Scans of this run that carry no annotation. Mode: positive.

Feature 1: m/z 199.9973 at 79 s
mz | Intensity
----- | -----
106.991 | 196
120.952 | 517
122.949 | 242
134.944 | 178
138.961 | 628
140.959 | 252
156.970 | 487
157.959 | 156
158.969 | 393
166.967 | 143
174.980 | 1000
175.970 | 164
176.980 | 329
194.992 | 199

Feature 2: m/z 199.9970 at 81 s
mz | Intensity
----- | -----
79.054 | 123
120.953 | 573
121.952 | 152
122.949 | 154
138.961 | 461
140.959 | 434
156.971 | 417
157.970 | 224
158.969 | 359
174.981 | 823
175.975 | 159
175.990 | 243
176.979 | 1000
192.987 | 124

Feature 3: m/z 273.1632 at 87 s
mz | Intensity
----- | -----
140.009 | 130
154.963 | 111
174.946 | 117
190.930 | 111
198.931 | 386
202.890 | 108
206.905 | 114
213.934 | 116
216.943 | 243
232.929 | 107
233.910 | 151
234.952 | 1000
252.961 | 151
273.165 | 164

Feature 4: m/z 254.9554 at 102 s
mz | Intensity
----- | -----
107.106 | 62
174.984 | 91
180.917 | 71
194.909 | 88
198.929 | 544
199.928 | 64
208.925 | 81
216.942 | 347
217.940 | 62
218.891 | 61
234.952 | 1000
235.950 | 124
236.951 | 59
252.966 | 170

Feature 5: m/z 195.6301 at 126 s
mz | Intensity
----- | -----
96.994 | 114
107.046 | 256
107.092 | 114
116.931 | 107
120.954 | 193
134.941 | 201
138.961 | 709
152.954 | 112
156.968 | 434
160.972 | 110
161.954 | 116
170.963 | 121
174.975 | 1000
193.944 | 121

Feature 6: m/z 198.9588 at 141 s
mz | Intensity
----- | -----
116.976 | 88
120.953 | 484
122.949 | 201
134.942 | 86
138.962 | 240
140.075 | 118
140.957 | 219
154.160 | 86
156.972 | 442
158.969 | 367
170.962 | 111
174.980 | 1000
176.982 | 239
194.992 | 157

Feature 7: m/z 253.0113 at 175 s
mz | Intensity
----- | -----
137.949 | 76
158.927 | 102
167.883 | 70
183.913 | 119
193.939 | 75
198.930 | 271
199.925 | 78
210.940 | 73
216.938 | 211
217.938 | 122
231.952 | 69
234.951 | 1000
235.945 | 141
236.948 | 78

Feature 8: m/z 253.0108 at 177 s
mz | Intensity
----- | -----
84.958 | 84
116.001 | 84
123.080 | 101
133.968 | 117
157.975 | 89
194.905 | 96
198.932 | 313
200.928 | 137
216.942 | 394
217.927 | 84
220.906 | 85
234.951 | 1000
235.949 | 203
236.947 | 131

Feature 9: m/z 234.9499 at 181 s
mz | Intensity
----- | -----
93.060 | 162
99.983 | 142
104.959 | 363
149.062 | 130
170.962 | 171
182.937 | 124
190.966 | 123
191.084 | 136
191.951 | 123
198.933 | 180
210.943 | 140
213.935 | 119
216.942 | 187
234.952 | 1000

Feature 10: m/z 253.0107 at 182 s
mz | Intensity
----- | -----
99.986 | 118
108.958 | 118
112.004 | 95
133.974 | 95
198.929 | 308
203.911 | 95
215.929 | 102
216.939 | 517
218.939 | 130
230.934 | 98
233.949 | 99
234.950 | 1000
235.950 | 203
240.933 | 109

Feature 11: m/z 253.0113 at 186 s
mz | Intensity
----- | -----
97.992 | 115
98.988 | 111
140.921 | 109
148.943 | 109
198.932 | 384
199.926 | 163
200.927 | 112
216.939 | 406
217.940 | 130
218.943 | 113
223.924 | 138
234.951 | 1000
235.947 | 174
236.953 | 118

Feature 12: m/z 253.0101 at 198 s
mz | Intensity
----- | -----
84.960 | 103
156.037 | 94
176.943 | 92
198.931 | 393
200.921 | 128
200.952 | 105
203.914 | 84
214.920 | 86
216.940 | 319
229.916 | 101
231.927 | 92
233.912 | 84
234.951 | 1000
235.954 | 86

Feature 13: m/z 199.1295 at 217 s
mz | Intensity
----- | -----
115.980 | 141
120.953 | 219
122.947 | 210
138.949 | 336
138.959 | 226
138.963 | 550
139.952 | 244
151.954 | 143
156.964 | 998
158.967 | 179
162.976 | 145
174.974 | 1000
175.974 | 184
176.980 | 534

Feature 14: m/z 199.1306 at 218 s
mz | Intensity
----- | -----
84.957 | 172
106.992 | 197
117.038 | 170
120.953 | 280
122.948 | 249
138.952 | 449
140.962 | 268
156.965 | 417
158.969 | 302
174.975 | 1000
175.972 | 219
176.979 | 737
192.983 | 224
194.988 | 273

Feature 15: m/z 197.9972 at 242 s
mz | Intensity
----- | -----
72.970 | 201
83.930 | 204
91.054 | 183
107.088 | 175
121.918 | 180
129.937 | 227
138.954 | 358
140.957 | 240
154.988 | 204
156.961 | 1000
158.973 | 451
163.990 | 193
174.976 | 629
192.981 | 253

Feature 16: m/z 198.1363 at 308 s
mz | Intensity
----- | -----
107.950 | 104
116.003 | 130
122.952 | 115
138.950 | 182
139.951 | 134
140.955 | 110
145.057 | 102
146.989 | 100
152.954 | 107
156.961 | 337
157.963 | 107
169.939 | 105
174.973 | 1000
175.973 | 194

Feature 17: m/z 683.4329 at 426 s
mz | Intensity
----- | -----
173.129 | 28
301.142 | 26
398.863 | 26
400.246 | 27
409.815 | 31
442.848 | 32
446.827 | 27
448.863 | 47
528.802 | 32
536.133 | 31
566.896 | 28
573.727 | 34
593.165 | 31
683.433 | 1000

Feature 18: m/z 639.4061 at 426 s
mz | Intensity
----- | -----
156.097 | 31
219.266 | 32
227.170 | 33
248.111 | 32
288.165 | 35
301.141 | 44
320.200 | 35
331.178 | 40
363.116 | 31
365.069 | 33
436.354 | 43
441.828 | 34
546.768 | 42
639.408 | 1000

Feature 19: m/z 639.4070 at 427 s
mz | Intensity
----- | -----
162.170 | 24
199.097 | 31
301.139 | 36
336.138 | 24
339.227 | 25
344.902 | 27
357.234 | 37
399.927 | 34
426.826 | 26
436.333 | 31
441.827 | 25
466.331 | 25
553.310 | 38
639.409 | 1000

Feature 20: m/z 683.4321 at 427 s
mz | Intensity
----- | -----
222.089 | 29
335.388 | 31
342.859 | 28
357.129 | 31
385.181 | 29
423.305 | 34
437.434 | 29
459.185 | 28
469.944 | 30
500.301 | 48
535.429 | 40
538.469 | 31
580.245 | 30
683.434 | 1000

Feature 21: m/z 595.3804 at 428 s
mz | Intensity
----- | -----
159.069 | 23
199.102 | 30
232.086 | 28
241.072 | 24
301.141 | 27
325.221 | 26
331.170 | 38
332.920 | 24
375.169 | 23
377.421 | 24
445.327 | 26
502.295 | 23
534.073 | 28
595.381 | 1000

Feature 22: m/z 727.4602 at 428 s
mz | Intensity
----- | -----
274.933 | 76
287.146 | 72
298.243 | 74
304.885 | 74
304.927 | 71
384.854 | 89
401.838 | 91
428.845 | 72
448.294 | 81
458.325 | 72
622.747 | 73
686.715 | 89
725.367 | 73
727.459 | 1000

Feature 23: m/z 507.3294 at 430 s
mz | Intensity
----- | -----
127.036 | 58
141.049 | 30
171.063 | 40
211.879 | 31
287.150 | 49
323.381 | 33
357.230 | 75
358.102 | 40
381.188 | 42
382.191 | 35
414.424 | 40
421.224 | 56
435.229 | 39
507.330 | 1000

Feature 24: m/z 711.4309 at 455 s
mz | Intensity
----- | -----
152.057 | 120
213.105 | 100
409.256 | 128
412.839 | 112
419.042 | 97
433.853 | 123
438.828 | 107
473.281 | 104
530.779 | 97
540.792 | 99
553.229 | 112
579.216 | 100
631.770 | 112
711.430 | 1000

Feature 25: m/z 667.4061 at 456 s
mz | Intensity
----- | -----
114.063 | 72
195.001 | 72
217.193 | 72
226.969 | 73
300.879 | 81
315.141 | 79
347.088 | 85
360.281 | 93
394.227 | 72
442.359 | 118
581.293 | 75
639.263 | 79
656.706 | 76
667.404 | 1000

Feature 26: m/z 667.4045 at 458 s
mz | Intensity
----- | -----
199.091 | 79
276.964 | 80
301.141 | 86
343.242 | 107
426.321 | 100
438.279 | 105
492.484 | 91
509.782 | 131
520.788 | 91
549.295 | 92
592.535 | 83
664.467 | 134
665.464 | 134
667.402 | 1000

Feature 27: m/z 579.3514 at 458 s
mz | Intensity
----- | -----
158.961 | 74
227.087 | 101
240.920 | 110
259.105 | 89
279.191 | 80
301.143 | 75
315.144 | 75
337.269 | 87
359.877 | 81
368.877 | 90
425.452 | 87
453.207 | 107
458.845 | 80
579.351 | 1000

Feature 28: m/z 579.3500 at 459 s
mz | Intensity
----- | -----
111.041 | 86
301.135 | 166
306.898 | 77
311.260 | 80
339.291 | 81
389.846 | 82
404.252 | 81
422.724 | 97
501.395 | 82
518.792 | 77
520.801 | 79
576.404 | 91
577.435 | 95
579.348 | 1000

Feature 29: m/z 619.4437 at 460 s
mz | Intensity
----- | -----
150.980 | 133
287.950 | 177
291.953 | 129
301.144 | 182
309.984 | 128
321.247 | 145
352.825 | 170
393.968 | 185
395.970 | 175
422.447 | 128
455.982 | 289
477.987 | 453
540.008 | 888
619.435 | 1000

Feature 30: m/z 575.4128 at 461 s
mz | Intensity
----- | -----
85.095 | 86
236.865 | 100
238.879 | 84
267.053 | 96
267.161 | 173
267.189 | 96
285.177 | 153
342.679 | 87
360.850 | 109
373.264 | 86
390.207 | 96
399.224 | 87
449.435 | 103
575.415 | 1000

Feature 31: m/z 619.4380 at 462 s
mz | Intensity
----- | -----
100.041 | 167
248.982 | 184
289.938 | 381
331.953 | 172
353.950 | 228
381.006 | 172
393.970 | 242
415.975 | 370
455.984 | 170
475.989 | 288
477.988 | 344
540.006 | 837
558.022 | 335
619.434 | 1000

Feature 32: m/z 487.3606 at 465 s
mz | Intensity
----- | -----
135.125 | 110
158.967 | 105
208.128 | 107
215.025 | 108
223.927 | 133
240.921 | 130
270.890 | 108
292.868 | 123
328.045 | 126
366.865 | 95
372.936 | 95
420.843 | 96
485.324 | 107
487.361 | 1000

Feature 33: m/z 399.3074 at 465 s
mz | Intensity
----- | -----
128.951 | 82
161.139 | 81
172.089 | 83
173.951 | 82
183.136 | 77
257.093 | 81
260.910 | 89
261.134 | 103
263.940 | 111
343.217 | 79
348.856 | 96
355.207 | 86
397.292 | 78
399.307 | 1000

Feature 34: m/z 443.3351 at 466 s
mz | Intensity
----- | -----
134.055 | 105
151.029 | 114
183.069 | 102
211.113 | 105
240.921 | 145
252.902 | 119
262.930 | 112
278.922 | 107
281.892 | 102
293.957 | 107
315.191 | 102
377.191 | 107
380.661 | 102
443.334 | 1000

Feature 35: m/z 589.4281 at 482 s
mz | Intensity
----- | -----
132.994 | 87
135.083 | 124
179.102 | 76
242.968 | 74
312.247 | 93
329.892 | 75
343.217 | 87
358.856 | 74
359.059 | 71
425.842 | 78
474.996 | 70
480.140 | 88
587.403 | 72
589.430 | 1000

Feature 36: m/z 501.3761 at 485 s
mz | Intensity
----- | -----
106.066 | 108
129.088 | 102
158.971 | 234
191.945 | 120
193.983 | 87
288.090 | 97
308.839 | 105
327.228 | 128
329.913 | 94
342.832 | 90
353.864 | 90
418.265 | 90
428.878 | 104
501.376 | 1000

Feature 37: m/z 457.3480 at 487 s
mz | Intensity
----- | -----
149.095 | 126
191.073 | 142
236.880 | 123
256.268 | 111
296.204 | 107
303.128 | 104
321.252 | 126
329.858 | 104
333.223 | 114
340.225 | 104
373.239 | 109
388.896 | 107
447.881 | 112
457.350 | 1000

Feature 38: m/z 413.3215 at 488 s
mz | Intensity
----- | -----
121.124 | 114
157.084 | 114
158.965 | 112
240.916 | 110
256.264 | 118
258.880 | 118
262.897 | 112
300.884 | 176
320.862 | 130
343.212 | 209
351.254 | 131
354.069 | 114
407.676 | 116
413.319 | 1000

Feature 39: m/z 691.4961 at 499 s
mz | Intensity
----- | -----
123.946 | 95
158.971 | 77
209.015 | 78
219.063 | 78
226.952 | 82
234.007 | 76
267.046 | 87
322.131 | 85
325.178 | 82
385.201 | 82
526.793 | 78
547.739 | 78
625.167 | 86
691.495 | 1000

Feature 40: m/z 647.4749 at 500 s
mz | Intensity
----- | -----
220.915 | 83
239.901 | 68
255.069 | 84
294.980 | 66
327.223 | 107
336.280 | 65
337.908 | 84
339.251 | 71
398.906 | 70
418.855 | 73
520.778 | 59
529.740 | 78
586.054 | 66
647.470 | 1000

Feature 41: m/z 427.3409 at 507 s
mz | Intensity
----- | -----
95.085 | 102
167.054 | 96
175.033 | 86
263.895 | 92
269.113 | 104
294.947 | 110
323.186 | 99
332.087 | 92
357.171 | 87
380.185 | 87
383.167 | 98
407.276 | 104
425.288 | 120
427.340 | 1000

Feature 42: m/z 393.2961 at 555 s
mz | Intensity
----- | -----
120.991 | 140
149.024 | 1000
167.047 | 200
181.086 | 106
188.049 | 118
189.012 | 124
239.119 | 120
279.143 | 109
347.306 | 180
349.222 | 107
357.140 | 118
374.181 | 115
391.215 | 140
393.291 | 282

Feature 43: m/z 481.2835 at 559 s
mz | Intensity
----- | -----
80.948 | 105
149.064 | 107
150.051 | 102
187.153 | 89
191.084 | 96
202.047 | 89
217.082 | 166
259.134 | 102
269.864 | 99
299.254 | 96
343.222 | 94
345.253 | 94
433.195 | 93
481.287 | 1000

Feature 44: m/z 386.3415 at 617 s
mz | Intensity
----- | -----
118.066 | 194
132.986 | 164
156.059 | 182
158.961 | 157
181.943 | 149
221.006 | 169
249.176 | 162
300.200 | 157
338.336 | 134
345.153 | 159
360.899 | 147
384.222 | 134
384.280 | 134
386.338 | 1000

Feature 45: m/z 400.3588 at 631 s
mz | Intensity
----- | -----
102.121 | 96
116.070 | 130
139.035 | 101
145.101 | 104
162.997 | 122
167.798 | 132
198.996 | 96
208.123 | 104
231.060 | 96
233.080 | 114
264.060 | 106
309.198 | 98
398.229 | 158
400.358 | 1000

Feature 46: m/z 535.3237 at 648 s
mz | Intensity
----- | -----
125.017 | 127
158.963 | 120
162.995 | 129
177.167 | 112
184.886 | 160
217.088 | 120
246.074 | 112
247.091 | 120
254.245 | 112
370.174 | 118
493.147 | 129
530.126 | 122
531.367 | 115
535.325 | 1000

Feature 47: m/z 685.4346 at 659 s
mz | Intensity
----- | -----
178.995 | 106
213.007 | 93
242.937 | 100
242.984 | 95
324.033 | 106
343.226 | 108
345.190 | 97
415.121 | 108
417.059 | 97
449.280 | 130
475.209 | 108
521.165 | 99
547.322 | 102
685.435 | 1000

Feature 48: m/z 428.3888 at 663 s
mz | Intensity
----- | -----
90.979 | 63
99.076 | 53
135.083 | 53
158.966 | 124
167.016 | 75
254.299 | 60
255.065 | 68
278.193 | 58
287.180 | 57
294.932 | 64
324.967 | 53
383.286 | 88
401.436 | 55
428.389 | 1000

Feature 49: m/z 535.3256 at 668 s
mz | Intensity
----- | -----
96.926 | 149
116.991 | 137
123.944 | 133
132.994 | 198
140.040 | 129
163.000 | 284
182.137 | 139
206.986 | 214
256.061 | 135
314.831 | 141
343.210 | 153
351.220 | 129
376.257 | 139
535.322 | 1000

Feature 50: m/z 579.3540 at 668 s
mz | Intensity
----- | -----
90.978 | 140
108.033 | 95
122.067 | 96
141.127 | 101
164.003 | 87
210.095 | 117
235.027 | 91
315.198 | 85
327.227 | 227
346.196 | 83
373.233 | 187
443.150 | 108
466.083 | 101
579.350 | 1000

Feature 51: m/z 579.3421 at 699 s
mz | Intensity
----- | -----
156.964 | 119
184.892 | 151
233.070 | 134
240.969 | 128
244.845 | 142
255.057 | 180
256.057 | 121
327.226 | 172
343.212 | 182
373.232 | 155
400.113 | 117
437.187 | 193
443.151 | 136
579.346 | 1000

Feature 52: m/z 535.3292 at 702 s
mz | Intensity
----- | -----
126.035 | 139
155.037 | 115
162.997 | 286
183.068 | 124
230.984 | 134
233.002 | 124
255.058 | 156
257.038 | 113
301.213 | 192
315.195 | 115
317.215 | 128
350.033 | 121
532.397 | 166
535.324 | 1000

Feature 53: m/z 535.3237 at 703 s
mz | Intensity
----- | -----
139.072 | 94
158.966 | 107
163.998 | 102
233.077 | 91
240.988 | 93
244.010 | 100
244.995 | 89
301.209 | 117
327.955 | 96
396.262 | 94
490.236 | 89
521.118 | 89
531.714 | 96
535.323 | 1000

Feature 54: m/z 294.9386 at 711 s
mz | Intensity
----- | -----
90.975 | 93
98.960 | 140
115.964 | 1000
117.960 | 450
119.954 | 150
133.975 | 204
135.969 | 90
158.960 | 254
162.999 | 82
193.064 | 79
211.945 | 82
229.959 | 114
231.961 | 153
254.146 | 183

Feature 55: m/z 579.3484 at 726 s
mz | Intensity
----- | -----
191.934 | 128
194.008 | 128
197.071 | 128
247.069 | 118
311.112 | 116
318.910 | 122
327.227 | 226
373.237 | 173
375.135 | 124
401.069 | 148
501.044 | 130
535.383 | 122
577.423 | 183
579.348 | 1000

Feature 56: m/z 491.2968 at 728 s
mz | Intensity
----- | -----
82.947 | 197
135.005 | 163
148.982 | 244
155.077 | 174
158.963 | 311
170.059 | 174
190.894 | 225
209.087 | 181
228.956 | 168
326.215 | 166
354.983 | 161
436.184 | 161
489.305 | 303
491.298 | 1000

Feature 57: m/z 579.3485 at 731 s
mz | Intensity
----- | -----
157.191 | 98
158.072 | 88
158.968 | 93
165.020 | 84
232.091 | 107
241.039 | 95
261.988 | 85
283.057 | 101
287.347 | 120
327.221 | 214
363.251 | 115
373.236 | 88
500.290 | 95
579.350 | 1000

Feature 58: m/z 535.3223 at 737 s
mz | Intensity
----- | -----
90.977 | 112
116.990 | 104
162.998 | 220
198.996 | 157
252.968 | 106
267.056 | 106
285.083 | 112
336.127 | 106
354.137 | 126
397.042 | 107
464.144 | 111
489.400 | 106
491.194 | 111
535.322 | 1000

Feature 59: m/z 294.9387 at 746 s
mz | Intensity
----- | -----
90.976 | 127
90.989 | 144
92.947 | 123
98.961 | 186
115.963 | 922
116.971 | 163
117.958 | 1000
119.953 | 203
119.972 | 118
133.972 | 244
135.968 | 193
158.964 | 250
249.970 | 153
255.279 | 120

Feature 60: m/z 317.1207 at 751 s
mz | Intensity
----- | -----
109.028 | 117
131.074 | 125
135.924 | 300
136.016 | 115
142.979 | 121
148.987 | 138
153.935 | 125
181.078 | 121
182.985 | 113
199.113 | 126
255.895 | 128
271.177 | 123
315.179 | 412
317.117 | 1000

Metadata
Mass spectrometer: maXis
Method: C18 reverse phase, positive ESI LC-MS/MS
Run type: blank
Keywords: Metabolomics
MassIVE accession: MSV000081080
